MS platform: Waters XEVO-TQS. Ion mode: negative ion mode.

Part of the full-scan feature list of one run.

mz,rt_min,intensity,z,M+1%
133.169,8.09,1.6e7,-,-
134.386,8.09,1.1e7,-,-
255.413,8.12,1.3e8,-,-
255.477,8.12,1.3e8,-,-
255.541,8.12,1.3e8,-,-
255.157,8.12,1.3e8,-,-
254.773,8.12,1.3e8,-,-
255.285,8.12,1.3e8,-,-
255.221,8.12,1.3e8,-,-
255.349,8.12,1.3e8,-,-
254.965,8.12,1.3e8,-,-
254.837,8.12,1.3e8,-,-
255.605,8.12,1.3e8,-,-
254.709,8.12,1.1e8,-,-
255.669,8.12,1.1e8,-,-
255.733,8.12,9.3e7,-,-
255.797,8.12,7.6e7,-,-
256.117,8.12,5.7e7,-,-
255.989,8.12,5.6e7,-,-
255.925,8.12,5.5e7,-,-
256.182,8.12,5.2e7,-,-
256.053,8.12,5.2e7,-,-
256.310,8.12,5.2e7,-,-
255.861,8.12,5.2e7,-,-
256.246,8.12,5.1e7,-,-
256.374,8.12,4.5e7,-,-
256.630,8.12,2.6e7,-,-
134.962,8.12,2.5e7,-,-
134.898,8.12,2.3e7,-,-
132.849,8.12,2.1e7,-,-
134.834,8.12,2.0e7,-,-
133.105,8.12,1.8e7,-,-
135.154,8.12,1.6e7,-,-
257.398,8.12,1.6e7,-,-
232.809,8.12,1.5e7,-,-
322.966,8.12,1.5e7,-,-
257.270,8.12,1.4e7,-,-
322.838,8.12,1.4e7,-,-
257.526,8.12,1.4e7,-,-
234.410,8.12,1.3e7,-,-
257.334,8.12,1.3e7,-,-
257.462,8.12,1.3e7,-,-
253.812,8.12,1.3e7,-,-
323.094,8.12,1.3e7,-,-
323.158,8.12,1.3e7,-,-
322.902,8.12,1.2e7,-,-
322.774,8.12,1.2e7,-,-
377.390,8.12,1.1e7,-,-
257.654,8.12,1.1e7,-,-
323.030,8.12,1.1e7,-,-
257.782,8.12,1.1e7,-,-
136.755,8.12,1.1e7,-,-
257.590,8.12,1.1e7,-,-
257.910,8.12,1.1e7,-,-
254.004,8.12,1.1e7,-,-
403.321,8.16,5.8e7,-,-
403.193,8.16,5.6e7,-,-
403.257,8.16,5.2e7,-,-
403.385,8.16,5.1e7,-,-
403.064,8.16,5.0e7,-,-
403.128,8.16,5.0e7,-,-
403.000,8.16,4.9e7,-,-
403.449,8.16,4.6e7,-,-
403.513,8.16,4.5e7,-,-
402.936,8.16,4.5e7,-,-
403.577,8.16,4.2e7,-,-
402.872,8.16,3.8e7,-,-
402.808,8.16,3.5e7,-,-
403.641,8.16,3.5e7,-,-
402.744,8.16,2.6e7,-,-
403.705,8.16,2.4e7,-,-
403.769,8.16,2.3e7,-,-
402.680,8.16,2.2e7,-,-
403.897,8.16,2.0e7,-,-
404.153,8.16,1.8e7,-,-
404.217,8.16,1.5e7,-,-
404.281,8.16,1.5e7,-,-
403.961,8.16,1.5e7,-,-
377.262,8.16,1.1e7,-,-
281.218,8.19,5.7e7,-,-
281.154,8.19,5.6e7,-,-
281.282,8.19,5.4e7,-,-
281.090,8.19,5.3e7,-,-
281.026,8.19,4.8e7,-,-
280.962,8.19,4.7e7,-,-
280.898,8.19,4.3e7,-,-
280.834,8.19,4.2e7,-,-
280.770,8.19,3.4e7,-,-
280.706,8.19,2.3e7,-,-
157.632,8.19,1.8e7,-,-
157.568,8.19,1.5e7,-,-
178.636,8.26,6.2e7,-,-
178.700,8.29,6.3e7,-,-
178.508,8.29,5.1e7,-,-
180.941,8.29,3.7e7,-,-
180.493,8.29,2.9e7,-,-
155.647,8.29,2.0e7,-,-
155.454,8.29,1.6e7,-,-
178.444,8.33,4.3e7,-,-
180.749,8.33,3.8e7,-,-
